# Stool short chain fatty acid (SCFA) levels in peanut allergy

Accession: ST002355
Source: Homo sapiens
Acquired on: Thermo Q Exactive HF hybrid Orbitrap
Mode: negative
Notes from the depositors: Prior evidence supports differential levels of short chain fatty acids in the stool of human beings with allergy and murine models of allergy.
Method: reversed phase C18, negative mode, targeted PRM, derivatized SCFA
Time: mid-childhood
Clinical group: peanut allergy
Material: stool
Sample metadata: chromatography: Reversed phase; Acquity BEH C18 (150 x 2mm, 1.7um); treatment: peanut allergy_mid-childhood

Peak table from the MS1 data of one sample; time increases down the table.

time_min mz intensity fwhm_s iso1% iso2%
8.14 429.8602 8.6e3 2 - -
8.14 440.8898 6.8e3 4 - -
8.14 189.9206 6.6e3 2 - -
8.14 199.0972 6.3e3 1 - -
8.14 150.9461 4.2e3 2 - -
8.14 265.9108 1.9e4 4 - -
8.14 241.8826 1.3e4 4 - -
8.14 182.8995 1.0e4 3 - -
8.14 224.9995 9.4e3 3 - -
8.14 201.9059 7.4e3 4 - -
8.14 205.8394 7.3e3 3 - -
8.14 265.8512 6.7e3 2 - -
8.14 369.9061 6.5e3 3 - -
8.14 388.8789 5.6e3 1 - -
8.14 433.8369 5.2e3 2 - -
8.14 411.8941 4.6e3 2 - -
8.14 180.9230 4.4e3 1 - -
8.15 301.9185 1.3e4 4 - -
8.15 199.9209 1.2e4 4 - -
8.15 399.9204 9.4e3 5 - -
8.15 182.9880 8.7e3 4 - -
8.15 329.8388 8.4e3 4 - -
8.15 207.8366 5.8e3 2 - -
8.15 236.1041 4.7e3 2 - -
8.15 167.8360 4.1e3 2 - -
8.15 368.0537 1.0e4 3 - -
8.15 216.9369 7.7e3 2 - -
8.15 370.8868 7.2e3 2 - -
8.15 343.1257 1.7e4 3 - -
8.15 265.1092 1.1e4 3 - -
8.15 339.9094 9.3e3 4 - -
8.15 196.9215 8.9e3 3 - -
8.15 395.9089 5.2e3 2 - -
8.15 273.9236 5.1e3 1 - -
8.15 305.9180 4.9e3 2 - -
8.15 356.8881 4.2e3 1 - -
8.16 246.8866 1.2e4 5 - -
8.16 235.9910 9.7e3 3 - -
8.16 288.9007 8.4e3 3 - -
8.16 436.8775 8.4e3 3 - -
8.16 188.9071 7.3e3 3 - -
8.16 337.8891 5.9e3 3 - -
8.16 160.9347 4.5e3 2 - -
8.16 261.8512 1.8e4 5 - -
8.16 239.1227 1.3e4 3 - -
8.16 302.8993 1.0e4 4 - -
8.16 320.9040 7.2e3 3 - -
8.16 210.9832 6.2e3 2 - -
8.16 185.0427 6.1e3 2 - -
8.16 430.9289 5.9e3 3 - -
8.17 444.1280 1.5e4 2 - -
8.17 173.0813 1.1e4 4 - -
8.17 257.9192 1.0e4 4 - -
8.17 287.9059 7.8e3 3 - -
8.17 156.0658 8.8e3 3 - -
8.18 312.1727 1.4e4 2 - -
8.18 366.0355 9.8e3 1 - -
8.18 232.7635 1.7e4 9 - -
8.18 245.1606 1.3e4 4 - -
8.19 361.9984 1.8e4 2 - -
8.19 420.0125 1.5e4 4 - -
8.19 427.9887 2.3e4 4 - -
8.19 301.1234 2.0e4 5 - -
8.19 264.0627 2.0e4 3 - -
8.19 349.9723 1.9e4 4 - -
8.19 286.9086 1.6e4 5 - -
8.20 395.0203 2.2e4 4 - -
8.20 361.0826 1.9e4 2 - -
8.20 317.0037 1.7e4 6 - -
8.20 436.0220 1.6e4 5 - -
8.20 254.9267 1.1e4 6 - -
8.20 170.9409 1.1e4 2 - -
8.20 357.1864 2.2e4 4 - -
8.20 333.8985 1.5e4 10 - -
8.20 394.8916 1.5e4 6 - -
8.20 334.9118 1.1e4 7 - -
8.20 174.9968 8.5e3 9 - -
8.21 368.0347 1.5e4 4 - -
8.21 209.9354 1.5e4 3 - -
8.21 185.9156 1.4e4 6 - -
8.21 170.9847 9.8e3 58 - -
8.21 307.8908 1.8e4 5 - -
8.21 234.9113 1.7e4 5 - -
8.21 486.1773 1.6e4 2 - -
8.21 283.9135 1.6e4 9 - -
8.21 337.0794 1.3e4 3 - -
8.21 154.9228 1.3e4 64 - -
8.22 445.1845 2.2e4 2 - -
8.22 362.9414 1.9e4 5 - -
8.22 300.9322 1.7e4 6 - -
8.22 338.0941 1.6e4 5 - -
8.22 154.9178 1.3e4 3 - -
8.22 176.9515 1.3e4 4 - -
8.22 322.9141 1.1e4 9 - -
8.23 259.9338 2.3e4 11 - -
8.23 340.0243 1.6e4 2 - -
8.23 304.9141 1.5e4 8 - -
8.23 182.9767 1.5e4 4 - -
8.23 325.8625 9.5e3 61 - -
8.23 154.9953 1.6e4 45 - -
8.23 269.0974 1.5e4 2 - -
8.23 420.8417 1.5e4 64 - -
8.23 154.9274 1.4e4 48 - -
8.23 286.9084 1.3e4 62 - -
8.23 165.0186 9.9e3 61 - -
8.24 157.8713 9.3e3 2 - -
8.24 226.9972 1.4e4 62 - -
8.24 407.2807 1.2e4 2 - -
8.24 453.2863 1.1e4 1 - -
8.24 302.8993 1.0e4 61 - -
8.24 200.9328 9.7e3 4 - -
8.24 200.9191 9.6e3 60 - -
8.24 288.9007 9.5e3 36 - -
8.24 196.9757 7.2e3 34 - -
8.25 282.9499 1.1e4 60 - -
8.25 239.1227 1.3e4 4 - -
8.25 157.0498 1.0e4 2 - -
8.25 312.1206 7.4e3 1 - -
8.25 305.9180 5.8e3 11 - -
8.26 217.8653 9.2e3 60 - -
8.26 288.9533 8.4e3 2 - -
8.26 430.9288 8.3e3 4 - -
8.26 488.8291 7.1e3 60 - -
8.26 468.8972 6.5e3 16 - -
8.26 199.9209 1.4e4 62 - -
8.26 444.1029 1.3e4 2 - -
8.26 250.9648 9.1e3 60 - -
8.26 229.8742 9.0e3 60 - -
8.26 356.8310 8.9e3 62 - -
8.26 172.0973 8.1e3 60 - -
8.26 228.9601 5.9e3 21 - -
8.26 257.1397 5.0e3 4 - -
8.26 310.8624 4.7e3 25 - -
8.26 291.8651 4.3e3 2 - -
8.27 399.9202 1.2e4 60 - -
8.27 339.9086 8.5e3 50 - -
8.27 297.9009 8.1e3 5 - -
8.27 393.1056 7.1e3 1 - -
8.27 322.9745 6.9e3 2 - -
8.27 157.8714 6.5e3 3 - -
8.27 388.8788 5.4e3 2 - -
8.27 323.1636 7.4e3 3 - -
8.27 292.9092 6.7e3 59 - -
8.27 222.9155 5.2e3 59 - -
8.27 229.1080 5.0e3 31 - -
8.27 254.9058 4.5e3 26 - -
8.27 295.8819 4.0e3 3 - -
8.28 319.9829 4.3e3 3 - -
8.28 253.9036 3.8e3 4 - -
8.28 248.9188 1.1e4 41 - -
8.28 433.8715 1.0e4 53 - -
8.28 321.9039 6.8e3 51 - -
8.28 309.8704 6.5e3 43 - -
8.28 351.9011 5.9e3 23 - -
8.28 159.9811 5.7e3 60 - -
8.28 278.9216 5.2e3 3 - -
8.28 198.0789 4.6e3 24 - -
8.28 387.1150 4.5e3 22 - -
8.28 436.1533 4.4e3 3 - -
8.28 390.9019 4.0e3 6 - -
8.28 240.9029 3.9e3 14 - -
8.28 324.9428 3.9e3 6 - -
8.29 307.8563 5.0e3 57 - -
8.29 184.8892 4.6e3 29 - -
8.29 445.1120 7.7e3 2 - -
8.29 185.0062 4.4e3 22 - -
8.29 390.8747 3.9e3 3 - -
8.30 190.8879 7.1e3 53 - -
8.30 188.9326 6.4e3 50 - -
8.30 337.8892 5.1e3 42 - -
8.30 155.9306 4.1e3 2 - -
8.30 207.9758 3.9e3 2 - -
8.31 489.8715 4.7e3 12 - -
8.31 297.1168 4.6e3 4 - -
8.31 156.0658 7.4e3 46 - -
8.31 157.8715 6.5e3 5 - -
8.31 343.8938 4.7e3 6 - -
8.32 393.8499 4.1e3 14 - -
8.32 171.8313 4.1e3 2 - -
8.32 313.1120 9.6e3 4 - -
8.32 290.8989 4.4e3 23 - -
8.32 439.0876 3.7e3 1 - -
8.33 225.1664 1.0e4 4 - -
8.33 393.0823 2.1e4 3 25 -
8.33 228.1604 1.3e4 5 - -
8.33 174.9962 7.3e3 9 - -
8.33 280.0942 6.9e3 4 - -
8.33 323.0574 6.4e3 9 - -
8.33 344.1449 4.7e3 2 - -
8.33 461.0700 4.2e3 2 - -
8.33 363.0430 4.1e3 2 - -
8.33 219.9311 4.0e3 10 - -
8.33 196.8848 4.0e3 6 - -
8.33 286.9701 3.7e3 2 - -
8.34 299.0267 1.2e4 3 - -
8.34 256.0731 8.2e3 9 - -
8.34 361.0715 5.7e3 3 - -
8.34 207.9840 4.2e3 10 - -
8.34 370.8868 7.8e3 60 - -
8.34 310.1605 5.2e3 3 - -
